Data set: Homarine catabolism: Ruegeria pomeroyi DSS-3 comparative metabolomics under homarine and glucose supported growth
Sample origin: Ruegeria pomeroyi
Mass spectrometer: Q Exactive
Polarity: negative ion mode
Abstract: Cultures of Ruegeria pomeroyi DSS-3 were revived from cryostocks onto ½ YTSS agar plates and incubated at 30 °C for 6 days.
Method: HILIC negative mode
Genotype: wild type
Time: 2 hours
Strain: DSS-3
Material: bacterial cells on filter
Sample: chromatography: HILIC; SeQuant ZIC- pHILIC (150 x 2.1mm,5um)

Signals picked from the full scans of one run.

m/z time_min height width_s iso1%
156.0424 9.03 5.1e4 14 -
247.0605 9.06 4.5e4 57 -
329.9226 9.08 1.7e5 64 -
61.0166 9.09 1.5e5 13 -
246.0571 9.11 4.1e5 81 -
157.0511 9.11 4.1e5 4 -
133.0509 9.11 4.0e5 4 -
80.9156 9.11 3.9e5 4 -
91.0289 9.11 3.7e5 5 -
131.0353 9.11 3.6e5 4 -
118.0399 9.11 3.5e5 4 -
134.0349 9.11 3.4e5 4 -
130.0400 9.11 3.4e5 4 -
148.0507 9.11 3.3e5 4 -
163.0617 9.11 3.2e5 4 -
120.0556 9.11 3.2e5 5 -
105.0446 9.11 2.7e5 4 -
147.0666 9.11 2.6e5 4 -
78.9176 9.11 2.4e5 4 -
136.0506 9.11 2.4e5 5 -
159.0667 9.11 2.4e5 4 -
175.0618 9.11 2.2e5 4 -
150.0664 9.11 2.0e5 4 -
135.0666 9.11 1.9e5 7 -
122.0348 9.11 1.9e5 8 -
186.0778 9.11 1.9e5 5 -
198.0780 9.11 1.7e5 4 -
66.0085 9.11 1.6e5 4 -
162.0664 9.11 1.6e5 4 -
189.0774 9.11 1.6e5 4 -
173.0824 9.11 1.5e5 4 -
146.0714 9.11 1.4e5 4 -
144.0557 9.11 1.4e5 5 -
179.0566 9.11 1.4e5 5 -
172.0621 9.11 1.4e5 6 -
177.0775 9.11 1.3e5 4 -
202.0730 9.11 1.3e5 6 -
119.0240 9.11 1.2e5 5 -
90.0085 9.11 1.2e5 4 -
160.0508 9.11 1.1e5 4 -
149.0459 9.11 1.1e5 4 -
225.0891 9.11 1.1e5 5 -
216.0884 9.11 1.0e5 5 -
95.0238 9.11 1.0e5 9 -
160.0620 9.11 1.0e5 7 -
121.0396 9.11 1.0e5 5 -
184.0621 9.11 1.0e5 4 -
190.0729 9.11 9.9e4 6 -
162.0777 9.11 9.8e4 5 -
187.0617 9.11 9.6e4 5 -
161.0456 9.11 9.5e4 4 -
133.0397 9.11 9.5e4 5 -
108.0555 9.11 8.7e4 4 -
146.0350 9.11 8.6e4 7 -
173.0459 9.11 8.2e4 6 -
116.0242 9.11 8.0e4 5 -
108.0191 9.11 7.9e4 9 -
164.0457 9.11 7.7e4 4 -
161.0824 9.11 6.6e4 6 -
210.0781 9.11 6.6e4 9 -
174.0776 9.11 6.2e4 9 -
152.0456 9.11 5.8e4 10 -
165.0774 9.11 5.4e4 10 -
134.0713 9.11 5.1e4 6 -
135.0554 9.11 5.0e4 7 -
96.0554 9.11 4.8e4 17 -
172.0276 9.11 4.0e4 24 -
186.0432 9.11 3.6e4 23 -
104.0242 9.11 3.4e4 19 -
92.0242 9.12 2.3e5 8 -
110.0348 9.12 1.1e5 43 -
196.0644 9.12 1.0e5 64 -
248.0539 9.16 1.9e5 70 -
112.9844 9.17 2.9e5 39 -
258.9210 9.17 2.3e5 62 -
61.0043 9.17 4.6e4 24 -
333.9156 9.22 6.4e4 40 -
99.0075 9.22 3.3e4 31 -
178.0536 9.25 4.1e4 38 -
93.0082 9.27 9.7e4 23 -
89.0132 9.27 5.5e4 21 -
160.0507 9.27 3.7e4 9 -
391.5714 9.28 4.3e4 9 -
112.9844 9.30 3.2e5 71 -
61.0006 9.30 1.3e5 21 -
784.1494 9.30 6.8e4 18 -
260.9180 9.30 3.2e4 53 -
62.9841 9.31 4.9e4 42 -
125.9452 9.33 6.7e4 38 -
84.9894 9.35 5.6e4 86 -
106.9215 9.35 3.7e4 38 -
96.9209 9.36 1.2e5 48 -
61.0174 9.38 5.8e4 3 -
210.9377 9.38 4.8e4 7 -
121.0988 9.38 4.7e4 12 -
114.0549 9.39 6.4e4 12 -
140.9748 9.41 2.8e5 32 -
87.9714 9.41 1.9e5 35 -
193.9785 9.41 1.5e5 33 -
89.9684 9.41 1.3e5 37 -
301.9826 9.41 5.8e4 33 -
248.9794 9.41 4.5e4 38 -
303.9796 9.41 4.4e4 26 -
282.0845 9.42 9.5e4 17 -
180.0658 9.42 6.5e4 22 -
455.0973 9.42 3.6e4 16 -
318.0611 9.44 1.1e5 16 -
144.9690 9.44 9.8e4 32 -
289.1041 9.44 5.0e4 14 -
462.9896 9.44 3.5e4 34 -
356.9828 9.44 3.4e4 21 -
320.0581 9.45 4.3e4 12 -
159.0766 9.47 1.4e5 7 -
61.0165 9.47 9.5e4 11 -
96.9208 9.49 1.1e5 12 -
203.1032 9.49 5.6e4 19 -
277.0863 9.50 2.0e5 15 9
142.9719 9.52 2.6e5 35 -
195.9755 9.52 2.0e5 36 -
123.9482 9.52 8.3e4 34 -
159.0766 9.53 1.6e5 9 -
112.9981 9.53 1.4e5 121 -
97.9718 9.53 9.3e4 26 -
250.9763 9.53 5.0e4 30 -
252.9414 9.53 4.2e4 32 -
246.9820 9.53 4.0e4 21 -
74.9389 9.55 1.3e5 43 -
197.9726 9.55 1.0e5 35 -
198.0779 9.55 6.3e4 7 -
138.0298 9.55 3.8e4 26 -
201.0769 9.55 3.3e4 31 -
121.0508 9.58 3.7e5 4 -
66.0085 9.58 1.8e5 7 -
122.0348 9.58 1.3e5 11 -
110.9248 9.58 1.1e5 26 -
200.0936 9.58 9.6e4 7 -
135.0666 9.58 8.8e4 5 -
177.0773 9.58 8.7e4 8 -
112.9219 9.58 8.5e4 33 -
90.0085 9.58 8.4e4 8 -
179.0565 9.58 8.2e4 7 -
146.0714 9.58 7.6e4 5 -
172.0620 9.58 7.5e4 9 -
146.8657 9.58 7.1e4 33 -
162.8416 9.58 6.6e4 4 -
225.0891 9.58 6.0e4 11 -
202.0728 9.58 5.7e4 7 -
126.9024 9.58 5.2e4 32 -
184.0620 9.58 5.0e4 8 -
162.0776 9.58 4.8e4 8 -
174.0774 9.58 4.7e4 10 -
185.0825 9.58 4.6e4 11 -
108.9186 9.58 4.4e4 27 -
216.0887 9.58 4.3e4 10 -
158.0463 9.58 4.3e4 9 -
140.0455 9.58 4.1e4 13 -
166.0613 9.58 4.0e4 8 -
128.8995 9.58 3.8e4 23 -
151.0615 9.58 3.4e4 8 -
204.0885 9.58 3.4e4 9 -
108.0385 9.58 3.4e4 20 -
154.0170 9.59 5.4e4 21 -
110.8978 9.61 6.4e4 66 -
68.9945 9.61 5.8e4 82 -
213.0734 9.61 3.8e4 7 -
98.9727 9.64 5.7e4 62 -
104.0241 9.64 4.3e4 8 -
161.0823 9.64 3.4e4 33 -
117.0181 9.66 3.5e5 58 -
120.0192 9.67 3.5e4 23 -
366.8861 9.69 4.0e4 11 -
88.0027 9.70 2.7e5 97 -
108.9008 9.72 1.1e5 70 -
182.0312 9.72 9.8e4 17 -
152.0456 9.72 5.1e4 32 -
186.0432 9.72 4.3e4 30 -
96.9209 9.73 1.3e5 15 -
259.9208 9.73 4.4e4 25 -
334.9128 9.73 3.8e4 55 -
128.0342 9.75 1.8e5 18 -
144.8687 9.75 7.6e4 51 -
198.9537 9.75 6.5e4 51 -
267.0964 9.75 5.6e4 12 -
116.0705 9.75 4.9e4 12 -
202.9972 9.75 4.1e4 11 -
168.0172 9.75 3.5e4 17 -
107.0356 9.77 2.5e5 6 -
331.9189 9.77 1.9e5 64 -
314.9053 9.77 1.8e5 21 15
61.0165 9.77 1.3e5 10 -
281.0910 9.77 5.4e4 10 -
185.0214 9.77 5.3e4 9 -
227.1036 9.77 3.6e4 15 -
183.0153 9.78 4.7e4 14 -
335.9023 9.78 3.4e4 12 -
98.9478 9.80 1.6e5 21 -
406.9023 9.80 3.7e4 57 -
207.0294 9.81 5.8e4 15 -
163.0392 9.81 4.2e4 11 -
148.8628 9.81 3.9e4 13 -
303.0729 9.81 3.5e4 10 -
99.9689 9.81 3.3e4 34 -
61.0167 9.83 2.1e5 8 -
130.9951 9.83 1.1e5 16 -
136.8620 9.83 9.7e4 73 -
92.9587 9.84 5.1e4 26 -
390.8859 9.84 5.0e4 15 -
152.8828 9.84 4.6e4 16 -
81.0445 9.86 3.9e5 11 -
245.0430 9.86 3.4e5 12 -
132.8668 9.86 2.8e5 95 -
134.8640 9.86 1.9e5 93 -
336.8985 9.86 1.4e5 15 -
223.0286 9.86 1.1e5 11 -
67.0289 9.86 4.0e4 11 -
201.0000 9.88 1.6e5 10 -
225.0256 9.88 7.3e4 16 -
134.8825 9.88 6.5e4 16 -
150.8856 9.88 5.1e4 12 -
227.0226 9.88 4.4e4 9 -
179.0556 9.88 4.3e4 11 -
160.0607 9.89 7.0e4 8 -
242.1034 9.89 4.5e4 18 -
159.9046 9.89 4.5e4 10 -
162.8415 9.89 4.3e4 13 -
215.0323 9.91 4.1e5 11 8
157.0097 9.91 3.6e5 10 -
155.9102 9.91 2.7e5 9 18
211.9307 9.91 2.5e5 13 -
175.0606 9.91 1.6e5 19 -
182.9293 9.91 5.1e4 7 -
227.2786 9.91 3.7e4 18 -
167.8359 9.92 3.1e5 14 -
277.0928 9.92 1.9e5 7 -
171.8307 9.92 1.8e5 16 -
212.9279 9.92 1.4e5 20 -
74.9606 9.92 6.0e4 16 -
164.8385 9.92 4.6e4 11 -
93.0137 9.92 4.5e4 9 -
166.0499 9.92 3.9e4 27 -
169.8331 9.94 3.7e5 15 -
168.8354 9.94 1.6e5 11 -
172.8295 9.94 1.3e5 10 -
173.8279 9.94 6.4e4 14 -
174.8278 9.94 5.8e4 6 -
170.8324 9.96 2.2e5 9 -
287.9114 9.96 1.7e5 15 -
364.8892 9.97 2.5e5 8 21
289.9086 9.97 1.1e5 6 -
268.9014 9.97 8.0e4 10 -
442.8665 9.97 7.0e4 5 -
290.9059 9.97 4.7e4 20 -
346.8787 9.99 7.5e4 6 -
116.0341 9.99 5.6e4 83 -
61.0255 9.99 3.7e4 16 -
65.0132 10.01 2.3e5 11 -
130.0399 10.01 1.6e5 10 -
66.0085 10.01 1.0e5 15 -
90.0085 10.01 8.7e4 9 -
93.0082 10.01 8.5e4 9 -
69.0081 10.01 5.8e4 7 -
170.9960 10.01 4.8e4 25 -
162.0776 10.01 4.4e4 9 -
119.0603 10.01 3.8e4 18 -
98.9655 10.02 3.8e5 8 -
80.9639 10.04 4.0e5 17 -
137.0345 10.04 6.9e4 10 -
76.9901 10.04 5.0e4 10 -
91.0289 10.06 3.8e5 14 -
148.0506 10.06 2.6e5 7 -
92.0242 10.06 2.3e5 12 -
163.0616 10.06 2.3e5 7 -
136.0505 10.06 2.3e5 11 -
133.0508 10.06 2.0e5 7 -
131.0352 10.06 1.9e5 10 -
86.0235 10.06 1.8e5 50 -
122.0348 10.06 1.7e5 10 -
110.0348 10.06 1.6e5 8 -
159.0665 10.06 1.5e5 14 -
138.0662 10.06 1.2e5 8 -
95.0238 10.06 1.1e5 35 -
108.0191 10.06 9.7e4 10 -
177.0773 10.06 9.5e4 10 -
173.0822 10.06 9.4e4 9 -
149.0458 10.06 9.3e4 10 -
172.0620 10.06 7.3e4 9 -
96.0078 10.06 6.8e4 18 -
67.0289 10.06 6.2e4 9 -
133.0590 10.06 5.8e4 18 -
146.0349 10.06 5.6e4 22 -
164.0456 10.06 4.9e4 17 -
133.0396 10.06 4.7e4 9 -
161.0824 10.06 4.5e4 7 -
210.0778 10.06 4.5e4 9 -
168.0493 10.06 4.2e4 22 -
160.0507 10.06 4.1e4 8 -
110.0429 10.06 4.1e4 13 -
129.0546 10.06 4.0e4 15 -
138.9696 10.06 3.9e4 20 -
94.9623 10.06 3.6e4 9 -
203.0928 10.06 3.5e4 9 -
85.0282 10.07 1.0e5 32 -
68.9945 10.07 4.5e4 8 -
115.0051 10.09 4.7e4 29 -
61.0165 10.11 2.3e5 20 -
147.0290 10.11 5.7e4 16 -
61.0066 10.11 4.6e4 4 -
157.0112 10.11 3.8e4 9 -
129.0182 10.12 2.3e5 21 -
234.9322 10.12 5.0e4 9 -
251.0772 10.12 4.6e4 9 -
125.8989 10.12 4.3e4 12 -
87.0187 10.12 3.5e4 17 -
138.0186 10.14 9.9e4 50 -
72.9918 10.14 8.6e4 37 -
372.8658 10.14 4.6e4 12 -
221.1542 10.14 4.2e4 13 -
94.9962 10.14 3.7e4 18 -
175.9536 10.14 3.3e4 6 -
156.9803 10.15 5.8e4 15 -
212.9369 10.15 5.7e4 24 -
95.9749 10.17 2.3e5 37 -
254.6978 10.17 7.1e4 17 -
130.0271 10.17 5.2e4 8 -
157.0358 10.19 2.3e5 11 -
161.0448 10.19 1.9e5 5 -
227.2013 10.19 4.3e4 15 -
87.0075 10.20 9.6e4 33 -
61.0181 10.20 9.0e4 6 -
214.0801 10.20 7.7e4 42 -
403.5553 10.20 6.7e4 19 -
127.0251 10.20 5.8e4 8 -
207.0505 10.22 2.4e5 12 -
167.0568 10.22 5.7e4 42 -
275.1250 10.22 4.8e4 8 -
301.9975 10.23 8.9e4 15 -
379.9750 10.23 6.6e4 12 -
140.9645 10.23 4.4e4 25 -
143.0703 10.23 3.3e4 10 -
61.0266 10.25 4.9e4 10 -
162.9592 10.25 4.0e4 7 -
145.0510 10.27 4.1e5 16 -
90.9701 10.27 4.0e5 8 -
121.0508 10.27 3.9e5 5 -
98.9478 10.27 3.2e5 59 -
171.0665 10.27 2.4e5 17 -
118.0399 10.27 2.3e5 11 -
131.0352 10.27 2.3e5 9 -
132.8668 10.27 2.1e5 5 -
157.0510 10.27 2.1e5 8 -
130.0400 10.27 2.1e5 7 -
159.0665 10.27 1.9e5 6 -
162.0665 10.27 1.4e5 6 -
101.0232 10.27 1.4e5 50 -
198.0779 10.27 1.2e5 17 -
175.0614 10.27 1.2e5 18 -
172.0619 10.27 1.1e5 8 -
189.0772 10.27 1.0e5 18 -
187.0612 10.27 8.8e4 12 -
61.0360 10.27 8.2e4 7 -
112.0140 10.27 6.7e4 29 -
117.9275 10.27 5.7e4 45 -
190.0728 10.27 5.7e4 18 -
108.0555 10.27 5.7e4 22 -
133.0397 10.27 5.3e4 8 -
225.0890 10.27 5.2e4 15 -
268.9013 10.27 4.8e4 7 -
113.0345 10.27 4.3e4 38 -
105.0446 10.29 2.1e5 17 -
71.0126 10.29 1.1e5 35 -
199.1697 10.29 6.6e4 20 -
218.9630 10.29 6.0e4 43 -
210.0589 10.29 5.7e4 52 -
156.9956 10.29 4.8e4 54 -
65.0132 10.30 1.8e5 15 -
125.0345 10.30 8.2e4 39 -
133.0590 10.30 5.9e4 24 -
216.0885 10.30 4.9e4 16 -
61.0366 10.30 4.5e4 11 -
194.9052 10.32 3.6e5 89 -
292.0163 10.32 1.2e5 15 -
118.0498 10.33 3.6e5 11 -
61.0164 10.33 2.8e5 3 -
195.0504 10.33 7.3e4 13 -
235.1211 10.33 5.9e4 83 -
61.0258 10.33 5.6e4 8 -
171.1382 10.33 5.3e4 67 -
144.9746 10.33 5.1e4 8 -
94.9305 10.33 4.9e4 9 -
107.0369 10.33 4.5e4 25 -
78.9730 10.33 3.8e4 12 -
94.9623 10.33 3.4e4 28 -
114.9330 10.33 3.3e4 9 -
72.0078 10.35 4.2e4 19 -
115.0025 10.36 3.9e5 23 -
165.0399 10.36 5.2e4 12 -
103.0388 10.36 4.7e4 15 -
122.0349 10.38 1.0e5 6 -
108.0191 10.38 8.6e4 40 -
120.0555 10.40 2.7e5 9 -
